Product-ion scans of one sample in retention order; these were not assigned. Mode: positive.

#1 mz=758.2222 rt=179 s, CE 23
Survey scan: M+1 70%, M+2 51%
758.2236 9
683.2197 4
503.1076 61
429.0885 70
415.0368 43
359.0285 35
355.0701 46
341.0179 7
299.0617 100
295.1030 9
281.0509 25
239.0952 17
225.0433 10
221.0845 14
202.0658 7
167.0553 17
149.0449 7
80.9479 6

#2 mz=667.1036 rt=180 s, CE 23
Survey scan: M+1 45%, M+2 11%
599.1155 100
228.1608 22
159.0112 19
158.8990 18
130.0721 19
90.9765 26

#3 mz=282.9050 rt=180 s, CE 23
202.8747 91
187.8689 100

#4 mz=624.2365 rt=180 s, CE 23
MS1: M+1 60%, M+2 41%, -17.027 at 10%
521.7798 69
451.3989 62
449.9521 77
295.1020 95
280.8553 69
278.8821 65
239.0947 100
233.9496 65
219.8534 59
179.0987 62
153.8542 59
101.9420 57
80.9482 73

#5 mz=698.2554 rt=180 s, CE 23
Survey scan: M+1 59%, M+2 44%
644.9836 34
392.7831 27
369.1217 100
299.0612 39
295.1029 84
239.0952 44
225.0423 30
221.0841 47
188.8440 28
108.0266 31
80.9477 47

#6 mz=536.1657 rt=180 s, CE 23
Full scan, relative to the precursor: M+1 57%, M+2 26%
415.0366 31
299.3548 18
299.0627 100
281.0521 27
228.1299 19
215.0641 17
187.0079 19
96.8695 23
80.9480 25
59.9259 20

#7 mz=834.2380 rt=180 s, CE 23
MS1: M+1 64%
817.2079 45
804.2017 28
705.6757 30
678.9377 32
618.7199 31
599.1154 39
439.2321 24
431.0856 29
424.1294 29
416.0347 32
357.0681 83
356.0718 66
355.0705 100
307.9608 28
299.0613 39
135.1667 26
111.8521 25

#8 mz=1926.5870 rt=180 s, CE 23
1663.7782 38
1644.4362 33
922.0179 33
859.9713 42
794.6505 37
756.1400 34
734.9851 36
599.1156 100
438.7978 37
286.0654 33
263.5092 32
254.0211 35
177.8037 35
175.3021 33

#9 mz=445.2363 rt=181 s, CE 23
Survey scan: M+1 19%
445.2371 100
428.2951 4
359.0275 8
248.9969 4
243.9708 4
212.1425 4
202.9649 4
201.8273 3
73.9148 3

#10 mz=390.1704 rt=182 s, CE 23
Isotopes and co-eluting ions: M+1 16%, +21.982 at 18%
306.0132 30
268.0967 100
210.7532 31
182.0043 29
131.0856 38
91.0544 33
79.9012 27

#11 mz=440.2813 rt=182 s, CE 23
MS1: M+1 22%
440.2817 12
413.8385 3
364.3739 3
311.1298 100
305.3170 3
250.2748 3
195.9683 3
149.0608 3

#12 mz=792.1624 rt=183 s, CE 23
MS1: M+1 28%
792.1608 100
636.3333 1
615.4337 1
472.0367 1
424.2300 1
214.9180 1
175.1331 2
141.0839 1
117.0909 2
91.9812 1

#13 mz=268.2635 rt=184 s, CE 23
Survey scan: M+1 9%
268.2634 100
258.1576 5
251.2015 6
236.7531 5
201.2176 5
180.0910 5
147.9930 6
109.8947 5
108.0526 8
107.0493 7
101.0597 7
100.1187 6
83.0492 6
50.9058 5

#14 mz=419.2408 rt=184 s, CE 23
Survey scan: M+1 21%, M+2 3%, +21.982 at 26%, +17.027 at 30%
419.2401 100
333.7210 1
223.3941 1
96.0100 1

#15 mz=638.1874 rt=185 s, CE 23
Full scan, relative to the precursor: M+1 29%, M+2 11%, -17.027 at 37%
621.1606 100
592.3969 32
457.8646 35
262.2806 29

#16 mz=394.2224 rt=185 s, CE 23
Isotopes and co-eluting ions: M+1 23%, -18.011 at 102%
323.5017 81
299.5136 81
206.5726 85
198.5318 88
157.5286 84
109.4609 85
104.1908 100
90.0191 90
73.8356 95
65.6336 93

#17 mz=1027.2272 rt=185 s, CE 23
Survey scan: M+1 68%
1027.2266 100
791.1583 2
599.1163 3
475.4919 2
472.2548 2
471.1606 2
137.8601 1

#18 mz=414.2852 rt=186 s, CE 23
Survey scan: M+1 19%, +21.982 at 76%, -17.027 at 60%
333.6590 74
284.7969 100
197.0320 81
77.9213 78

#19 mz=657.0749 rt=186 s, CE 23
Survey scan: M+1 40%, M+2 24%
599.1173 14
342.0956 5
260.7875 5
202.0654 8
141.9021 5
80.9479 100

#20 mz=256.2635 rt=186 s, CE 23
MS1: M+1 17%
256.2634 100

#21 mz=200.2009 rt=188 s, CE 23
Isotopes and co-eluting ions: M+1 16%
200.2008 100
88.0757 1

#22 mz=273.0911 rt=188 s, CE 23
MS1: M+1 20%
273.0910 100
113.1033 1

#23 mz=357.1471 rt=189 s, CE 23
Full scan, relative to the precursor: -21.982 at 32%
357.1467 100
274.7756 6
116.9704 5
74.0868 5

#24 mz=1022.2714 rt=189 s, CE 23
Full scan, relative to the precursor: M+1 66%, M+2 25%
1006.2482 6
1005.2447 100
961.2190 3
429.1177 10
385.0920 8
193.0495 10

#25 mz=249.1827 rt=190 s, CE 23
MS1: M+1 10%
249.1833 100
231.8563 4
91.9437 3
62.9548 4
58.9834 4

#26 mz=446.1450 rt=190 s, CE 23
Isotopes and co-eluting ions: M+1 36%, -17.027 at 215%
362.8302 93
359.0297 89
332.1615 100
189.0671 86
154.0207 96
57.0799 84

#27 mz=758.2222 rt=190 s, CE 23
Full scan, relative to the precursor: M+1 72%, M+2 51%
758.2200 6
503.1077 50
475.0049 3
429.0890 56
415.0359 33
413.8210 4
359.0282 38
355.0703 41
341.0189 7
299.0617 100
295.1030 5
281.0511 26
239.0952 20
225.0429 9
221.0846 15
167.0555 8
149.0449 9
80.9480 7

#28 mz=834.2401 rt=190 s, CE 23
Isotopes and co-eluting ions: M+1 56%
358.0672 68
357.0653 58
356.0710 77
355.0706 100
341.8064 57
315.3790 56
287.7161 50
285.8989 52
236.0655 50
181.1825 58

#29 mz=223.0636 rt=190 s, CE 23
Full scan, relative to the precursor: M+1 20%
223.2059 19
223.1691 23
223.1327 24
223.1119 60
223.0637 100

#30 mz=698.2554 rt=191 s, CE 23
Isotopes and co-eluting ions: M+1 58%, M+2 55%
434.2838 27
369.1224 54
295.1031 95
239.0948 100
221.8733 28
221.0846 30
167.0224 23
111.8894 27
74.9776 24

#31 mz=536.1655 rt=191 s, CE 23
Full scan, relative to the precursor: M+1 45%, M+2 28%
503.1064 25
445.3503 16
415.0372 36
383.0653 14
371.2559 14
360.6895 14
299.0621 100
286.8625 14
281.0503 26
200.8509 13
163.0142 14

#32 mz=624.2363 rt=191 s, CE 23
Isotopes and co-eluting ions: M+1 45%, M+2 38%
524.2011 59
510.4191 60
383.7318 60
305.3446 61
295.1036 95
221.0834 100
205.8861 59

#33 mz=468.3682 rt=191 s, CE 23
468.3696 10
450.2992 16
401.1212 10
337.0378 6
280.2631 21
263.2366 9
260.9945 5
245.2263 6
221.9126 5
184.0733 100
116.9466 4
104.1070 32
69.9821 6
56.9703 4
56.0665 4

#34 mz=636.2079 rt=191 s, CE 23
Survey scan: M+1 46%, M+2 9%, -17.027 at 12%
620.1827 100
502.0626 15
395.3490 14
271.1827 15
193.8134 15

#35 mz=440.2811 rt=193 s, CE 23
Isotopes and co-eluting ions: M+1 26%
440.2823 12
311.1298 100
288.3265 5
242.0309 6
194.1157 6

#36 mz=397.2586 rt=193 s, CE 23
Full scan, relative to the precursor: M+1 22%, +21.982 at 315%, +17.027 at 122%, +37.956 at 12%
389.7739 94
376.4447 95
311.7661 85
250.1303 91
226.7701 90
206.0034 85
172.1990 86
146.0682 84
83.8741 87
66.0160 100

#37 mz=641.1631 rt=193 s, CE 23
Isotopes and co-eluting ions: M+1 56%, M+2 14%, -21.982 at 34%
641.1617 100
386.6627 4
317.9094 3
197.0691 3
191.9442 3
164.0638 3
139.9829 4

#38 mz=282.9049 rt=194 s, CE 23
252.2689 100
239.2037 76
225.0688 73
197.2038 75
112.1096 98
88.9785 92

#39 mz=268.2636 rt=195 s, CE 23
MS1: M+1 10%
268.2633 100
244.8724 5
50.0274 5

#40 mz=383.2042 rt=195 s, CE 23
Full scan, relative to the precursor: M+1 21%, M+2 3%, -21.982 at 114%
383.2039 100
327.1414 1

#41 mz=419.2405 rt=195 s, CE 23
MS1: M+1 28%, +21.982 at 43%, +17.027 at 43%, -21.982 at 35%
419.2403 100
372.8049 1
363.1726 2
344.8666 1
270.0801 1
107.1028 2
66.0361 2

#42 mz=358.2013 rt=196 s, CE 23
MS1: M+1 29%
202.0779 100

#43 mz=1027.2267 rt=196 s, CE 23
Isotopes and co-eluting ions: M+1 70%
1027.2262 100
599.1179 2
548.0008 1
543.8445 1
264.3217 1
207.0744 1
202.0780 6

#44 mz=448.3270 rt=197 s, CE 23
427.0558 24
271.8982 21
202.0779 100
89.0840 26
71.0327 26

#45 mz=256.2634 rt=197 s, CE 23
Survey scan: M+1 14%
256.2633 100
202.0777 2

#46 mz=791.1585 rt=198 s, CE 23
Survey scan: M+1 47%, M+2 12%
791.1579 100
117.0910 1

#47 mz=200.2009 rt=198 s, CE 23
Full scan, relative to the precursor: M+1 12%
200.2009 100
88.0757 1

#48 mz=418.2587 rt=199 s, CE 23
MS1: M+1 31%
400.3300 100
392.1774 75
350.8915 78
241.2666 82
224.7992 75
141.8535 67
90.0320 68

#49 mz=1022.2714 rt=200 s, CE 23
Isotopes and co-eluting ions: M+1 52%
1006.2490 4
1005.2444 100
961.2215 2
429.1175 10
385.0917 10
193.0495 9

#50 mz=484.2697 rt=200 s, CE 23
466.3102 82
331.1661 88
272.0826 100
263.0443 83
247.2828 100
174.9518 89
81.0698 85
54.0799 87

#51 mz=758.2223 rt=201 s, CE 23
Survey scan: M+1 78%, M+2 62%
758.2210 6
754.5060 3
503.1072 56
429.0887 59
415.0370 43
359.0285 35
356.0726 4
355.0696 41
341.0183 10
299.0618 100
295.1032 9
281.0510 31
239.0945 16
225.0423 6
221.0846 14
167.0555 13
149.0448 7
80.9479 8

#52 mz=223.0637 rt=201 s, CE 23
223.0636 100
121.9223 6
79.0449 6
56.0035 6

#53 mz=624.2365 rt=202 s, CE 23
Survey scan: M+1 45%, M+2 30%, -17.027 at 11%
461.7544 48
369.1215 61
310.7003 47
295.1031 100
236.0335 45
222.0842 46
221.0841 62
123.9103 62
114.0363 53

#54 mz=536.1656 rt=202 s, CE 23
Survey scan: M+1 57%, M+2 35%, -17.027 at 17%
534.5406 20
503.1087 39
415.0361 58
359.0303 18
299.0610 100
281.0521 38
167.0553 19
89.8695 18
80.9708 18

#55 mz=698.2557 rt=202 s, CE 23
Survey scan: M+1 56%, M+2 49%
675.7661 27
588.4346 30
498.4827 30
383.3080 25
369.1224 100
366.7409 29
347.8221 25
299.0624 36
295.1030 68
239.0949 62
222.0292 27
80.9479 47

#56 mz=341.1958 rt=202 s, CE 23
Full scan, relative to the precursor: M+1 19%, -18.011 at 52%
273.9716 41
191.8394 41
173.0963 100
81.0600 50
80.9477 96
62.0345 42

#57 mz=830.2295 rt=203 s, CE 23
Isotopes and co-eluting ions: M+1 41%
814.2057 6
813.2998 6
813.2021 100
451.4128 4
193.0497 13
191.9457 3
132.0578 4
100.0795 3

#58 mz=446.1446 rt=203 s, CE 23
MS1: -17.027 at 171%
416.1224 58
208.8154 69
202.0889 100
108.1083 51
107.0214 61

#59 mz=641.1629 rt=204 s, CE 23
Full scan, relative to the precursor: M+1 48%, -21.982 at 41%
641.1619 100
597.9227 3
283.0073 4
272.9437 3
272.2161 4

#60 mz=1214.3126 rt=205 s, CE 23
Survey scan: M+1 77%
1198.2899 10
1197.2866 100
676.3068 6
672.3683 6
621.1569 7
599.1188 7
577.1331 9
385.0927 9
378.4394 7
202.0887 12
193.0498 10
183.1679 6
175.1313 6
168.1440 6
147.9300 6
137.1780 6

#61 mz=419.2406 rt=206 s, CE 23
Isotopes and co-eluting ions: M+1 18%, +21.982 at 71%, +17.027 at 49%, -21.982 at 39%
419.2401 100
392.8869 2
363.1716 3
144.0494 2

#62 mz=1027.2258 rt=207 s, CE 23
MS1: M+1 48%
1027.2263 100
662.3465 2
405.4655 2
381.0597 2
369.9833 2
223.0887 2

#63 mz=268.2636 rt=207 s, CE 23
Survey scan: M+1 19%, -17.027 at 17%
268.2635 100
205.1961 5
163.0955 5

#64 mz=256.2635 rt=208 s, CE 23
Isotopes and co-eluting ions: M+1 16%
256.2633 100

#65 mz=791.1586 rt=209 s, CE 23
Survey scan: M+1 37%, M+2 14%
791.1577 100

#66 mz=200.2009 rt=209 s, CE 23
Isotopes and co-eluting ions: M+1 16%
200.2009 100
88.0757 1

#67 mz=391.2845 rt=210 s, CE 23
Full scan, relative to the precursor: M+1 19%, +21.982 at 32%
127.0719 86
116.0256 75
92.9874 100
80.0373 83

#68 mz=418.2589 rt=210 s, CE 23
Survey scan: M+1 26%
147.9626 93
88.9782 100

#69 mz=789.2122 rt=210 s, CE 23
772.1850 100
771.1843 11
664.0161 4
593.7243 4
580.4256 5
390.6747 5
365.2409 5
360.8945 5
194.0531 10
193.0502 16
155.8826 5
112.9576 5
110.9044 5
107.9672 4
98.8809 4
97.9691 5

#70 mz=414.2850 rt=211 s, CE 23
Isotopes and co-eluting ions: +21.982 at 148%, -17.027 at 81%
378.2361 89
377.8538 100
63.9771 85
52.0282 80

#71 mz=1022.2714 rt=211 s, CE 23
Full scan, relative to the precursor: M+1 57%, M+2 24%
1006.2518 6
1005.2448 100
961.2206 3
429.1180 6
385.0912 9
193.0495 10

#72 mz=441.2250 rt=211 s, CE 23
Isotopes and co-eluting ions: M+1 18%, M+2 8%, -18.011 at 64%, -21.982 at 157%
441.2244 100
353.8419 3
312.1332 6
311.1306 5
297.8043 3
67.0921 3

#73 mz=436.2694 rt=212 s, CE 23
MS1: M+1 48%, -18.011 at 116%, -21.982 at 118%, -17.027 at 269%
366.2514 91
328.7697 80
130.9651 88
76.8972 100

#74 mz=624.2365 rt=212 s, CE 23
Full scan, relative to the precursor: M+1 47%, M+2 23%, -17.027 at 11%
395.9722 58
369.1208 100
365.0885 56
295.1043 71
221.0840 66
150.9512 50
123.9082 47

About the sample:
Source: Homo sapiens
MS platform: Thermo Orbitrap Exploris 240
Preparation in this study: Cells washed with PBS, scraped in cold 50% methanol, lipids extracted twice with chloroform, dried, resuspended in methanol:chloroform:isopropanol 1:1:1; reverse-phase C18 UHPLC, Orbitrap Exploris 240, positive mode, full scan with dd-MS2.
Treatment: HCMV infection (TB40/E-GFP)
Material: cultured fibroblast cells
Time: 24 hours post infection
Strain: HFF-hTERT fibroblasts
Run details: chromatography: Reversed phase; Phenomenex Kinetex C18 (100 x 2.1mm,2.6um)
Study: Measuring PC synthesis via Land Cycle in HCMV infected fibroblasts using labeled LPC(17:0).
